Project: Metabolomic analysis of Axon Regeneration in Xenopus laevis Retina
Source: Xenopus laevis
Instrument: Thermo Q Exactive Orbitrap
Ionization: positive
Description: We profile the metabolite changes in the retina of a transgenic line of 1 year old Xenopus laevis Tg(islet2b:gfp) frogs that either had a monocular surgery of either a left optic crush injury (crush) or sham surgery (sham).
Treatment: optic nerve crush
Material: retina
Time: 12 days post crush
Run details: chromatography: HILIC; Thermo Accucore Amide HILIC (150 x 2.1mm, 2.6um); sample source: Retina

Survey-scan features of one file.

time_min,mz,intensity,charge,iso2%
2.11,591.936,3.8e5,-,-
2.11,592.920,1.2e5,-,-
2.11,680.479,1.1e5,-,-
2.12,263.088,1.5e6,1,-
2.12,88.113,1.3e6,-,-
2.12,353.144,1.2e6,1,-
2.12,282.315,1.2e6,1,-
2.12,277.113,6.6e5,1,-
2.12,279.084,4.3e5,-,-
2.12,296.294,4.1e5,-,-
2.12,270.279,3.5e5,-,-
2.12,158.154,3.1e5,-,-
2.12,284.338,3.1e5,-,-
2.12,393.209,3.1e5,-,-
2.12,331.208,2.4e5,-,-
2.12,493.312,2.1e5,-,-
2.12,437.235,1.8e5,-,-
2.12,330.315,1.6e5,-,-
2.12,91.054,1.5e5,-,-
2.12,481.261,1.3e5,-,-
2.12,537.338,1.3e5,-,-
2.12,108.057,1.2e5,-,-
2.12,302.284,1.1e5,-,-
2.12,700.419,1.0e5,-,-
2.14,83.070,1.7e5,-,-
2.16,83.057,2.7e5,-,-
2.18,736.431,1.0e5,-,-
2.19,380.336,1.6e5,-,-
2.19,83.068,1.2e5,-,-
2.21,430.375,1.6e5,-,-
2.21,199.001,1.4e5,-,-
2.21,577.921,1.1e5,-,-
2.21,107.061,1.0e5,-,-
2.21,634.931,9.7e4,-,-
2.25,84.058,7.1e5,1,-
2.25,82.049,6.0e5,-,-
2.25,146.980,3.0e5,-,-
2.33,83.068,1.2e5,-,-
2.35,125.107,1.4e6,-,-
2.35,296.242,7.2e5,1,-
2.35,273.167,6.2e5,1,-
2.35,282.315,6.2e5,-,-
2.35,139.123,4.6e5,-,-
2.35,322.135,4.0e5,-,-
2.35,114.128,3.6e5,-,-
2.35,196.206,3.2e5,-,-
2.35,83.056,3.0e5,-,-
2.35,118.123,3.0e5,-,-
2.35,136.062,2.9e5,-,-
2.35,350.166,2.9e5,-,-
2.35,652.410,2.8e5,-,-
2.35,347.130,2.7e5,1,-
2.35,696.436,2.6e5,1,-
2.35,119.085,2.0e5,-,-
2.35,326.157,1.8e5,-,-
2.35,215.125,1.7e5,-,-
2.35,174.185,1.7e5,-,-
2.35,328.320,1.5e5,-,-
2.35,279.101,1.5e5,-,-
2.35,327.381,1.3e5,-,-
2.35,338.166,1.3e5,-,-
2.35,254.196,1.1e5,-,-
2.35,173.078,9.4e4,-,-
2.35,75.094,9.2e4,-,-
2.35,200.201,9.1e4,-,-
2.37,83.070,1.0e5,-,-
2.40,69.045,7.3e5,-,-
2.40,119.085,2.4e5,-,-
2.40,332.341,1.7e5,-,-
2.42,388.393,4.4e5,1,-
2.42,115.123,3.0e5,-,-
2.42,284.322,2.8e5,-,-
2.42,336.273,2.7e5,1,-
2.42,244.190,2.7e5,-,-
2.42,460.275,1.0e5,-,-
2.44,82.049,5.7e5,-,-
2.44,364.341,1.7e5,-,-
2.44,278.232,1.6e5,-,-
2.44,279.085,1.2e5,-,-
2.44,378.357,1.1e5,-,-
2.47,83.053,1.7e5,-,-
2.47,83.068,1.4e5,-,-
2.49,84.058,6.8e5,-,-
2.51,91.054,2.6e5,-,-
2.51,354.284,1.4e5,-,-
2.51,284.342,1.0e5,-,-
2.52,166.072,5.4e5,-,-
2.52,233.174,2.5e5,-,-
2.52,285.327,2.1e5,-,-
2.52,342.263,1.4e5,-,-
2.52,312.216,1.4e5,-,-
2.52,740.462,1.4e5,-,-
2.52,291.216,1.3e5,-,-
2.52,211.130,1.3e5,-,-
2.54,69.045,8.0e5,-,-
2.54,75.100,7.7e5,-,-
2.54,362.247,3.6e5,1,-
2.54,332.320,1.4e5,-,-
2.58,83.062,5.9e5,-,-
2.58,866.567,4.1e5,-,-
2.58,775.545,2.4e5,-,-
2.58,83.057,2.3e5,-,-
2.59,810.505,2.3e5,-,-
2.61,313.198,9.2e4,-,-
2.63,368.424,1.1e6,1,-
2.63,268.211,1.0e6,-,-
2.63,864.552,9.6e5,1,-
2.63,300.289,9.2e5,1,-
2.63,599.389,8.4e5,1,-
2.63,308.242,8.3e5,-,-
2.63,557.178,8.0e5,1,-
2.63,336.236,7.6e5,-,-
2.63,298.346,7.0e5,1,-
2.63,88.112,6.5e5,-,-
2.63,312.362,6.5e5,1,-
2.63,282.315,6.4e5,-,-
2.63,594.297,5.3e5,1,-
2.63,340.393,5.3e5,1,-
2.63,79.990,5.2e5,-,-
2.63,326.377,5.0e5,-,-
2.63,374.341,4.6e5,1,-
2.63,277.113,4.2e5,-,-
2.63,284.339,3.4e5,-,-
2.63,127.123,3.3e5,-,-
2.63,132.102,3.3e5,-,-
2.63,270.315,3.0e5,-,-
2.63,92.946,2.8e5,-,-
2.63,167.092,2.6e5,-,-
2.63,360.237,2.5e5,-,-
2.63,354.409,2.5e5,-,-
2.63,414.336,2.2e5,-,-
2.63,261.130,2.0e5,-,-
2.63,264.092,1.9e5,-,-
2.63,296.294,1.9e5,-,-
2.63,111.055,1.8e5,-,-
2.63,330.315,1.8e5,-,-
2.63,174.185,1.7e5,-,-
2.63,576.431,1.6e5,-,-
2.63,336.243,1.6e5,-,-
2.63,536.364,1.5e5,-,-
2.63,93.057,1.4e5,-,-
2.63,361.146,1.3e5,-,-
2.63,496.093,1.3e5,-,-
2.63,339.244,1.3e5,-,-
2.63,359.222,1.1e5,-,-
2.63,183.193,9.8e4,-,-
2.63,138.091,9.5e4,-,-
2.66,790.537,9.7e5,-,-
2.66,273.084,7.4e5,-,-
2.66,776.558,2.1e5,1,-
2.66,751.545,9.6e4,-,-
2.68,528.328,3.1e5,-,-
2.68,762.505,2.1e5,-,-
2.70,95.062,1.2e5,-,-
2.72,764.521,1.1e6,1,-
2.72,792.553,9.4e5,1,-
2.73,205.079,1.2e6,-,-
2.73,133.076,5.5e5,-,-
2.73,460.268,4.5e5,1,-
2.73,67.030,1.7e5,-,-
2.73,252.188,1.3e5,-,-
2.73,564.889,1.2e5,-,-
2.75,144.982,8.6e5,-,-
2.75,146.980,3.7e5,-,-
2.75,180.059,2.0e5,-,-
2.75,393.285,1.6e5,-,-
2.75,367.283,1.4e5,-,-
2.75,203.995,1.2e5,-,-
2.75,578.904,1.2e5,-,-
2.77,149.082,2.2e5,-,-
2.77,330.199,1.9e5,-,-
2.77,349.182,1.3e5,-,-
2.77,319.282,1.0e5,-,-
2.79,774.541,4.3e5,-,-
2.79,79.990,4.1e5,-,-
2.79,376.356,2.8e5,-,-
2.79,574.910,2.8e5,-,-
2.79,432.237,2.2e5,-,-
2.79,175.001,2.1e5,-,-
2.79,591.936,1.8e5,-,-
2.79,374.261,1.5e5,-,-
2.79,206.082,1.4e5,-,-
2.79,342.101,1.4e5,-,-
2.79,621.439,1.4e5,-,-
2.79,332.271,1.3e5,-,-
2.79,421.316,1.1e5,-,-
2.79,752.514,1.1e5,-,-
2.79,841.553,1.1e5,-,-
2.79,81.046,1.1e5,-,-
2.79,562.416,1.0e5,-,-
2.80,200.054,1.9e5,-,-
2.80,305.156,1.9e5,-,-
2.80,179.069,9.7e4,-,-
2.80,342.336,9.3e4,-,-
2.82,100.040,3.0e5,-,-
2.84,124.087,9.9e5,-,-
2.84,84.058,8.4e5,-,-
2.86,83.056,2.2e5,-,-
2.86,199.001,1.7e5,-,-
2.86,83.068,1.3e5,-,-
